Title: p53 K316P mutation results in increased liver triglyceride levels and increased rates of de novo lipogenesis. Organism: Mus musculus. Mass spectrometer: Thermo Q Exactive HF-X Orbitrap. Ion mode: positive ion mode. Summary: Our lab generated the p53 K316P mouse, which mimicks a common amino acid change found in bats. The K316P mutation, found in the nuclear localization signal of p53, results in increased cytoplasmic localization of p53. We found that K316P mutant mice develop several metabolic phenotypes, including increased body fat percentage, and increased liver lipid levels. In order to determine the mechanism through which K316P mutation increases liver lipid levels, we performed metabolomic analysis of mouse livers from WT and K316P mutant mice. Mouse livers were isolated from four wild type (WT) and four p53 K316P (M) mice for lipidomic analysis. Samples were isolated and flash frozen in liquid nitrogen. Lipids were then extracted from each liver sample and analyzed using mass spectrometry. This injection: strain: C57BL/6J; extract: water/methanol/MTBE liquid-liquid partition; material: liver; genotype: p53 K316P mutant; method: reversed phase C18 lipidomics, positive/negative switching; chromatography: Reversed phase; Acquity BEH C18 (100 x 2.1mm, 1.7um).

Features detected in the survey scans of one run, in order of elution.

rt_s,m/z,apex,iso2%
74,523.3159,1.3e6,-
74,521.3565,1.3e6,-
74,444.3835,1.3e6,-
74,368.2399,1.3e6,-
74,564.3418,6.5e5,-
74,398.1939,6.4e5,-
74,288.2168,6.4e5,-
74,567.3417,6.1e5,-
74,521.3002,5.5e5,-
74,553.3259,5.4e5,-
74,379.1991,5.3e5,-
74,507.3407,5.1e5,-
74,362.1729,4.9e5,-
74,578.3573,4.9e5,-
74,565.3245,4.8e5,-
74,579.3401,4.7e5,-
74,536.3481,4.6e5,-
74,551.3094,4.3e5,-
74,396.1783,4.3e5,-
76,366.2042,8.1e6,9
76,368.2199,6.9e6,6
76,346.2526,2.6e6,-
76,380.1834,2.0e6,-
76,307.2378,1.7e6,-
76,384.2146,1.6e6,-
76,505.3046,1.5e6,-
76,551.3461,1.2e6,-
76,549.3303,1.1e6,-
76,493.3041,1.1e6,-
76,364.2087,1.0e6,-
76,563.3456,1.0e6,-
76,226.1801,1.0e6,-
76,322.1777,8.2e5,-
76,491.2886,7.6e5,-
76,381.2512,7.1e5,-
76,266.1727,6.4e5,-
76,608.5360,6.2e5,-
76,581.3563,5.9e5,-
76,547.3145,5.8e5,-
76,352.2067,5.8e5,-
76,479.2885,5.4e5,-
76,561.3303,5.2e5,-
76,575.3457,5.2e5,-
76,519.3408,5.0e5,-
76,273.1848,4.3e5,-
77,348.1935,5.7e6,7
77,382.1990,3.1e6,-
77,395.2306,2.4e6,-
77,519.3198,2.3e6,-
77,539.3464,1.7e6,-
77,346.1779,1.1e6,-
77,525.3308,9.8e5,-
77,553.3616,7.6e5,-
77,305.2221,5.7e5,-
77,324.2153,5.6e5,-
77,360.2684,4.9e5,-
77,577.3614,4.6e5,-
77,340.1884,4.5e5,-
77,693.4438,4.3e5,-
78,521.3351,2.9e6,-
78,364.1885,2.4e6,-
78,348.2137,2.0e6,-
78,507.3200,2.0e6,-
78,565.3621,7.8e5,-
78,509.3348,7.5e5,-
78,495.3193,6.3e5,-
78,533.3356,6.2e5,-
78,505.3404,6.0e5,-
78,491.3248,4.6e5,-
80,350.2094,7.1e6,-
80,366.2243,1.9e6,-
80,379.2565,1.9e6,-
80,324.1934,1.2e6,-
80,535.3511,6.8e5,-
80,509.3570,6.1e5,-
80,370.2563,4.1e5,-
81,370.2355,1.9e6,-
81,523.3507,9.4e5,-
81,326.2316,6.4e5,-
82,350.2298,7.1e6,64
82,330.2038,9.8e5,-
82,477.3298,7.5e5,-
82,326.2090,7.5e5,-
82,262.1777,5.9e5,-
82,304.1888,4.1e5,-
83,453.1672,1.5e7,6
83,352.2456,8.9e6,-
83,308.2202,3.6e6,-
83,523.3722,1.4e6,-
83,291.1953,1.3e6,-
83,306.2041,1.0e6,-
83,535.3718,8.6e5,-
83,537.3877,6.9e5,-
83,264.1937,5.9e5,-
83,469.1624,5.7e5,-
83,320.2196,5.6e5,-
83,328.2481,5.1e5,-
83,624.5308,4.5e5,-
83,240.1956,4.5e5,-
83,336.2143,4.4e5,-
83,233.1170,4.3e5,-
83,266.2111,4.3e5,-
83,533.3562,4.0e5,-
85,354.2613,4.9e6,-
85,376.2592,4.8e6,-
85,551.4037,4.3e5,-
85,380.2597,4.1e5,-
86,332.2194,7.3e6,-
86,491.3455,1.5e6,-
86,514.3160,8.5e5,-
86,478.3838,7.6e5,-
86,330.2637,7.3e5,-
86,316.2475,4.9e5,-
86,263.2005,4.3e5,-
87,310.2368,5.5e6,-
87,276.2321,1.7e6,-
87,463.3650,1.3e6,39
87,459.2487,9.2e5,-
87,489.3312,7.9e5,-
87,474.2847,7.3e5,-
87,547.3718,5.2e5,-
87,469.3643,5.1e5,-
87,433.2416,4.0e5,-
89,493.3608,2.4e6,-
89,503.3454,1.9e6,-
89,259.2056,1.1e6,-
89,453.3684,9.6e5,-
89,471.3791,4.1e5,-
90,334.2350,1.6e7,-
90,295.2266,4.3e6,-
90,505.3610,3.5e6,-
90,477.3806,2.5e6,-
90,319.2742,1.5e6,-
90,479.3455,1.0e6,-
90,483.3794,1.0e6,-
90,549.3875,8.6e5,-
90,453.1867,5.8e5,-
90,274.2164,4.4e5,-
91,293.2109,5.2e6,-
91,291.2428,2.7e6,-
91,312.2530,2.4e6,-
91,322.2353,7.7e5,-
91,481.3639,7.0e5,-
91,324.2512,6.4e5,-
91,492.3485,5.7e5,-
91,524.3547,4.2e5,-
91,479.3846,4.1e5,-
91,399.3580,4.0e5,-
92,415.2112,2.0e7,4
92,437.1933,8.1e6,5
92,275.2005,2.7e6,-
92,432.2378,1.6e6,-
92,516.3318,1.3e6,-
92,308.1984,5.2e5,-
92,497.3947,4.9e5,-
92,460.2691,4.3e5,-
94,289.2272,1.6e6,12
94,519.3770,1.1e6,-
94,502.3159,1.0e6,-
94,517.3359,7.1e5,-
94,281.1382,5.1e5,-
94,318.2614,5.0e5,-
95,217.1950,8.7e5,-
96,440.3370,5.0e5,-
97,268.2270,9.3e6,-
97,292.2255,7.1e6,-
97,251.2004,4.8e6,-
97,252.2321,3.9e6,-
97,247.2055,2.0e6,-
97,354.2405,1.6e6,-
97,316.2844,1.5e6,-
97,281.2473,1.1e6,-
97,306.1827,1.1e6,-
97,341.3051,8.8e5,-
97,481.3999,5.3e5,-
97,382.2946,4.0e5,-
99,338.2663,2.4e7,3
99,298.2738,6.2e6,-
99,320.2770,1.2e6,-
99,521.3929,1.1e6,-
99,205.1951,6.0e5,-
100,336.2506,2.9e7,-
100,290.2089,1.1e7,-
100,314.2686,1.8e6,-
100,233.1898,1.1e6,-
100,274.2350,5.5e5,-
101,387.1929,2.7e6,-
101,254.2478,1.2e6,-
101,235.2055,1.2e6,-
101,223.2055,1.2e6,-
101,331.1302,1.1e6,-
101,329.2197,1.1e6,-
101,409.1746,6.5e5,-
101,491.3825,6.3e5,-
101,435.3576,5.7e5,-
101,344.2794,4.8e5,-
102,506.3449,4.6e5,-
104,507.3771,4.1e6,-
104,322.2925,1.3e6,-
104,253.2524,1.3e6,-
